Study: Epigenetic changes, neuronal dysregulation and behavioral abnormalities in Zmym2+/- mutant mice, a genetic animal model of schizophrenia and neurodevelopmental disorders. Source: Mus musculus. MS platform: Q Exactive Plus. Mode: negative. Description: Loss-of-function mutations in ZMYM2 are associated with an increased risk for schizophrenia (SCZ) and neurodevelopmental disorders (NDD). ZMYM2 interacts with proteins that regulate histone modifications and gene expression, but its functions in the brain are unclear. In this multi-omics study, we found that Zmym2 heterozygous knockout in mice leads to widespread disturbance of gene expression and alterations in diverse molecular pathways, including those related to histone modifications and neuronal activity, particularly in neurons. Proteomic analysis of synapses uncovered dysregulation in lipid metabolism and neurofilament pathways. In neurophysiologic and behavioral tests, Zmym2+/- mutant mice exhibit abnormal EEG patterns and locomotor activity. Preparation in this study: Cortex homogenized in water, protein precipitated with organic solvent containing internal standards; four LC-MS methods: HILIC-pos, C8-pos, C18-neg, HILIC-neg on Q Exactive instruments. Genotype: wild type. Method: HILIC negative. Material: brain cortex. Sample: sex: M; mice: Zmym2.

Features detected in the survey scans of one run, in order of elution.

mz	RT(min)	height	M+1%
96.960	8.91	1.2e5	-
172.951	8.91	1.2e5	-
78.959	8.91	7.9e5	-
155.947	8.92	1.2e6	-
80.965	8.92	2.4e5	-
78.959	8.93	7.8e5	-
155.947	8.94	1.2e6	-
152.987	8.94	8.6e5	-
94.981	8.95	1.5e6	-
80.965	8.95	4.2e5	-
152.987	8.95	1.4e6	-
96.960	8.95	1.4e5	-
172.951	8.95	1.2e5	-
96.976	8.96	2.0e5	-
136.937	8.96	1.5e5	-
152.987	8.97	1.5e6	3
76.970	8.97	1.4e6	-
80.965	8.97	5.0e5	-
78.959	8.98	6.7e5	-
122.976	8.98	5.2e5	-
99.009	8.98	1.2e5	-
130.087	9.00	1.8e5	-
156.944	9.00	8.6e5	-
155.947	9.02	1.3e6	-
172.950	9.02	1.3e5	-
78.959	9.02	7.0e5	-
130.087	9.02	1.7e5	-
122.976	9.03	5.5e5	-
73.030	9.03	2.8e5	-
96.960	9.03	1.4e5	-
96.970	9.03	4.6e5	-
136.937	9.03	1.6e5	-
76.970	9.04	1.3e6	-
94.981	9.05	1.4e6	-
111.009	9.06	3.4e5	-
76.970	9.07	1.5e6	-
174.993	9.07	1.3e5	-
130.087	9.08	2.1e5	-
96.977	9.09	1.5e5	-
76.970	9.09	1.3e6	-
96.976	9.09	2.2e5	-
96.960	9.10	1.5e5	-
224.971	9.10	1.2e5	-
155.947	9.10	1.4e6	-
94.981	9.11	1.4e6	-
122.976	9.11	5.5e5	-
121.030	9.12	1.6e5	-
172.952	9.12	1.4e5	-
172.950	9.12	1.4e5	-
172.966	9.13	1.5e5	-
141.017	9.13	4.9e5	-
76.970	9.14	1.4e6	-
73.030	9.14	2.9e5	-
136.937	9.15	1.7e5	-
96.976	9.15	2.0e5	-
155.947	9.16	1.3e6	-
94.981	9.16	1.5e6	-
96.960	9.16	1.5e5	-
96.976	9.18	2.0e5	-
89.024	9.20	1.5e6	-
130.087	9.20	2.1e5	-
78.959	9.20	4.8e5	-
122.976	9.21	5.4e5	-
76.970	9.21	1.4e6	-
172.950	9.22	1.3e5	-
73.030	9.23	2.8e5	-
94.981	9.23	1.5e6	-
78.959	9.24	5.0e5	-
130.087	9.24	1.9e5	-
155.947	9.26	1.3e6	-
122.976	9.27	5.5e5	-
96.977	9.27	1.7e5	-
155.947	9.28	1.5e6	-
96.960	9.28	1.6e5	-
172.950	9.28	1.4e5	-
130.087	9.29	1.8e5	-
73.030	9.30	2.8e5	-
99.009	9.30	1.2e5	-
94.981	9.30	1.5e6	-
76.970	9.30	1.4e6	-
136.937	9.30	1.7e5	-
78.959	9.30	5.0e5	-
122.976	9.31	5.8e5	-
96.960	9.31	1.7e5	-
73.030	9.31	3.1e5	-
130.087	9.31	2.0e5	-
121.030	9.33	1.6e5	14
172.951	9.34	1.4e5	-
76.970	9.35	1.3e6	-
78.959	9.35	4.7e5	-
155.947	9.36	1.5e6	-
172.966	9.36	1.4e5	-
122.976	9.36	6.0e5	-
73.030	9.37	3.0e5	-
140.986	9.37	1.3e5	-
96.960	9.37	1.7e5	-
94.981	9.38	1.5e6	-
155.947	9.38	1.5e6	-
96.976	9.39	1.9e5	-
78.959	9.40	4.0e5	-
130.087	9.40	1.8e5	-
76.970	9.41	1.4e6	-
96.960	9.41	1.8e5	-
172.950	9.41	1.4e5	-
328.047	9.42	1.2e5	-
136.937	9.44	1.9e5	-
122.976	9.44	6.0e5	-
155.947	9.44	1.5e6	-
78.959	9.45	4.2e5	-
89.024	9.46	1.3e6	-
76.970	9.47	1.3e6	-
94.981	9.47	1.5e6	-
130.087	9.48	1.8e5	-
96.976	9.48	1.7e5	-
78.959	9.48	4.1e5	-
73.030	9.48	2.8e5	-
94.981	9.49	1.5e6	-
76.970	9.50	1.4e6	-
73.030	9.52	2.8e5	-
426.023	9.52	1.5e5	17
172.950	9.52	1.3e5	-
122.976	9.52	6.0e5	-
96.960	9.52	1.8e5	-
140.986	9.52	1.2e5	-
96.977	9.53	1.7e5	-
78.959	9.53	3.9e5	-
122.976	9.54	6.1e5	-
96.977	9.56	1.6e5	-
140.986	9.56	1.3e5	-
73.029	9.57	2.5e5	5
94.981	9.58	1.4e6	-
155.947	9.58	1.5e6	-
156.944	9.58	1.0e6	-
78.959	9.60	3.9e5	-
96.960	9.60	1.9e5	-
130.087	9.61	1.8e5	-
172.951	9.62	1.3e5	-
112.052	9.62	3.7e5	-
73.030	9.62	2.8e5	-
76.970	9.63	1.5e6	-
141.017	9.63	4.2e5	-
155.947	9.64	1.5e6	-
172.951	9.64	1.3e5	-
122.976	9.64	5.7e5	4
139.015	9.64	2.4e5	-
136.937	9.65	2.0e5	-
96.960	9.65	2.0e5	-
140.986	9.65	1.4e5	-
172.966	9.66	1.3e5	-
112.052	9.67	4.0e5	-
130.087	9.67	2.1e5	-
399.011	9.68	4.4e5	8
286.057	9.68	2.0e5	-
96.960	9.69	2.1e5	-
76.970	9.70	1.4e6	-
130.087	9.72	1.8e5	-
154.941	9.72	1.2e5	-
76.970	9.73	1.4e6	-
155.947	9.73	1.5e6	-
122.976	9.73	5.8e5	-
369.000	9.73	5.1e5	-
140.986	9.73	1.6e5	-
172.951	9.73	1.4e5	-
78.959	9.74	4.1e5	-
76.970	9.75	1.5e6	-
96.970	9.75	4.4e5	-
172.966	9.76	1.2e5	-
110.025	9.76	1.3e5	-
89.024	9.77	1.4e6	-
216.052	9.77	1.2e5	-
122.976	9.78	5.6e5	-
96.970	9.78	5.2e5	-
136.937	9.78	1.9e5	-
241.012	9.78	1.5e5	-
398.956	9.78	1.4e5	-
320.063	9.79	9.5e5	15
360.971	9.79	2.7e5	10
376.945	9.79	2.5e5	9
110.025	9.79	1.9e5	-
172.951	9.79	1.6e5	-
284.042	9.79	1.3e5	-
234.914	9.79	1.3e5	-
128.035	9.79	1.3e5	-
76.970	9.80	1.4e6	-
89.024	9.80	1.2e6	-
136.937	9.80	1.9e5	-
96.976	9.80	1.8e5	-
130.087	9.80	1.7e5	-
94.981	9.80	1.5e6	-
88.988	9.81	4.3e5	3
78.959	9.81	4.1e5	-
140.986	9.81	1.6e5	-
306.077	9.81	1.5e5	-
122.976	9.82	5.9e5	2
73.030	9.82	2.7e5	-
136.937	9.82	2.1e5	-
163.986	9.82	1.3e5	-
96.960	9.82	2.3e5	-
156.944	9.83	1.1e6	-
94.981	9.85	1.5e6	-
154.941	9.85	1.2e5	-
172.950	9.85	1.5e5	-
73.030	9.86	2.6e5	-
96.977	9.86	1.5e5	-
96.970	9.86	3.5e5	4
76.970	9.87	1.3e6	-
172.951	9.88	1.5e5	-
122.976	9.88	5.6e5	-
140.986	9.89	1.6e5	-
76.970	9.91	1.4e6	-
78.959	9.91	3.2e5	-
73.030	9.92	2.6e5	-
172.951	9.92	1.6e5	-
122.976	9.92	5.3e5	-
76.970	9.95	1.5e6	-
172.950	9.95	1.6e5	-
172.952	9.95	1.3e5	-
136.937	9.96	2.0e5	-
172.966	9.96	1.7e5	-
122.976	9.98	5.4e5	-
96.976	9.98	1.7e5	-
76.970	9.99	1.4e6	-
94.981	9.99	1.5e6	-
172.965	10.00	1.4e5	-
89.024	10.01	1.3e6	-
121.030	10.01	1.3e5	12
155.947	10.01	1.5e6	-
78.959	10.02	3.1e5	-
89.024	10.02	1.4e6	4
130.087	10.02	1.8e5	-
96.976	10.02	1.8e5	-
136.937	10.03	1.7e5	-
78.959	10.04	3.4e5	-
172.952	10.04	1.4e5	-
96.970	10.04	2.3e5	-
172.950	10.04	1.5e5	-
94.981	10.05	1.5e6	-
76.970	10.06	1.4e6	-
96.970	10.07	2.4e5	-
76.970	10.08	1.4e6	-
78.959	10.08	2.9e5	-
73.030	10.09	2.8e5	-
130.087	10.09	1.7e5	12
172.965	10.09	1.6e5	-
172.951	10.11	1.6e5	-
122.976	10.11	5.9e5	4
78.959	10.11	3.0e5	-
136.937	10.11	2.3e5	-
96.960	10.12	2.6e5	-
140.986	10.12	1.9e5	-
89.024	10.12	1.3e6	-
172.951	10.14	1.5e5	-
89.024	10.14	1.3e6	-
201.026	10.15	2.4e5	-
94.981	10.15	1.5e6	-
76.970	10.15	1.5e6	-
78.959	10.16	3.0e5	-
96.970	10.17	2.3e5	-
136.937	10.18	2.2e5	-
78.959	10.21	2.9e5	-
140.986	10.21	1.8e5	-
96.970	10.21	2.3e5	-
73.030	10.22	2.5e5	-
96.970	10.25	2.3e5	6
140.986	10.25	2.1e5	-
172.950	10.25	1.7e5	-
130.087	10.25	1.7e5	-
94.981	10.26	1.4e6	-
156.944	10.26	1.2e6	-
122.976	10.26	5.7e5	-
89.024	10.26	1.4e6	-
96.970	10.27	2.1e5	-
76.970	10.28	1.4e6	-
172.951	10.29	1.7e5	-
419.089	10.29	1.5e5	-
94.981	10.29	1.4e6	-
136.937	10.30	2.5e5	-
96.960	10.31	2.8e5	-
121.030	10.31	1.3e5	-
73.030	10.32	2.4e5	-
96.970	10.32	2.3e5	-
73.029	10.34	2.4e5	-
130.087	10.34	1.6e5	11
89.024	10.34	1.2e6	-
154.942	10.35	1.3e5	-
130.087	10.36	1.6e5	-
73.029	10.37	2.5e5	-
121.030	10.38	1.3e5	-
172.951	10.38	1.7e5	-
78.959	10.39	2.6e5	-
130.087	10.39	1.7e5	-
76.970	10.39	1.4e6	-
122.976	10.39	5.1e5	3
140.986	10.39	1.9e5	-
136.937	10.40	2.7e5	-
96.970	10.40	2.2e5	-
122.976	10.41	5.0e5	3
172.950	10.41	1.7e5	-
78.959	10.41	2.6e5	-
76.970	10.42	1.5e6	-
154.941	10.42	1.2e5	-
89.024	10.43	1.2e6	-
156.944	10.44	1.2e6	-
172.966	10.44	1.6e5	-
122.976	10.45	5.1e5	-
155.002	10.45	1.3e5	-
76.970	10.46	1.3e6	-
78.959	10.46	2.3e5	-
89.024	10.49	1.4e6	4
122.976	10.49	5.6e5	3
78.959	10.49	2.7e5	-
136.937	10.49	2.4e5	-
130.087	10.49	1.8e5	-
419.089	10.50	1.2e5	34
76.970	10.50	1.4e6	-
96.970	10.50	2.4e5	-
94.981	10.51	1.5e6	-
78.959	10.51	2.6e5	-
172.951	10.51	1.7e5	-
122.976	10.52	4.8e5	-
130.087	10.52	1.7e5	-
76.970	10.54	1.5e6	-
78.959	10.55	2.4e5	-
154.942	10.55	1.3e5	-
122.976	10.56	4.6e5	-
96.970	10.56	2.2e5	-
94.981	10.58	1.4e6	-
89.024	10.60	1.3e6	-
122.976	10.60	5.0e5	-
96.960	10.61	3.1e5	-
156.944	10.61	1.2e6	-
136.937	10.61	2.6e5	-
78.959	10.61	2.5e5	-
122.976	10.62	4.8e5	-
73.030	10.62	2.6e5	-
172.966	10.62	1.9e5	-
76.970	10.62	1.3e6	-
130.087	10.63	1.9e5	7
89.024	10.63	1.4e6	-
78.959	10.64	2.2e5	-
136.937	10.65	2.2e5	-
76.970	10.66	1.4e6	-
96.970	10.66	2.4e5	-
172.951	10.66	1.9e5	-
78.959	10.67	2.2e5	-
122.976	10.67	5.0e5	-
130.087	10.67	1.6e5	-
96.960	10.70	3.2e5	-
172.952	10.70	1.6e5	-
130.087	10.70	1.7e5	-
89.024	10.72	1.3e6	-
96.970	10.74	2.2e5	-
154.942	10.74	1.4e5	-
122.976	10.74	4.6e5	5
76.970	10.74	1.4e6	-
73.030	10.75	2.4e5	-
154.954	10.75	1.2e5	-
89.024	10.76	1.3e6	-
130.087	10.76	1.8e5	7
94.981	10.77	1.4e6	-
96.960	10.78	3.3e5	-
78.959	10.78	2.4e5	-
154.941	10.78	1.3e5	-
94.981	10.79	1.5e6	-
122.976	10.81	4.7e5	-
172.964	10.81	1.8e5	-
94.981	10.82	1.4e6	-
96.970	10.82	2.2e5	-
172.950	10.82	1.7e5	-
88.988	10.82	2.9e5	-
156.944	10.83	1.3e6	-
76.970	10.83	1.4e6	-
96.970	10.84	2.0e5	-
130.087	10.84	1.7e5	-
78.959	10.86	2.4e5	-
73.029	10.86	2.3e5	-
76.970	10.87	1.5e6	-
130.087	10.87	1.6e5	-
78.959	10.89	2.2e5	-
96.970	10.89	1.9e5	-
172.950	10.89	1.8e5	-
89.024	10.90	1.3e6	-
73.029	10.92	2.3e5	-
130.087	10.92	1.6e5	-
76.970	10.92	1.3e6	-
94.981	10.93	1.5e6	-
136.937	10.94	2.6e5	-
78.959	10.94	2.3e5	-
73.029	10.95	2.2e5	-
89.024	10.95	1.3e6	-
78.959	10.96	2.3e5	-
198.955	10.97	1.6e5	-
122.976	10.97	4.6e5	-
136.937	10.98	3.3e5	-
73.030	10.98	2.4e5	-
535.085	10.98	1.7e5	-
130.087	11.00	1.8e5	7
78.959	11.01	2.3e5	-
156.944	11.02	1.4e6	-
88.988	11.03	3.1e5	-
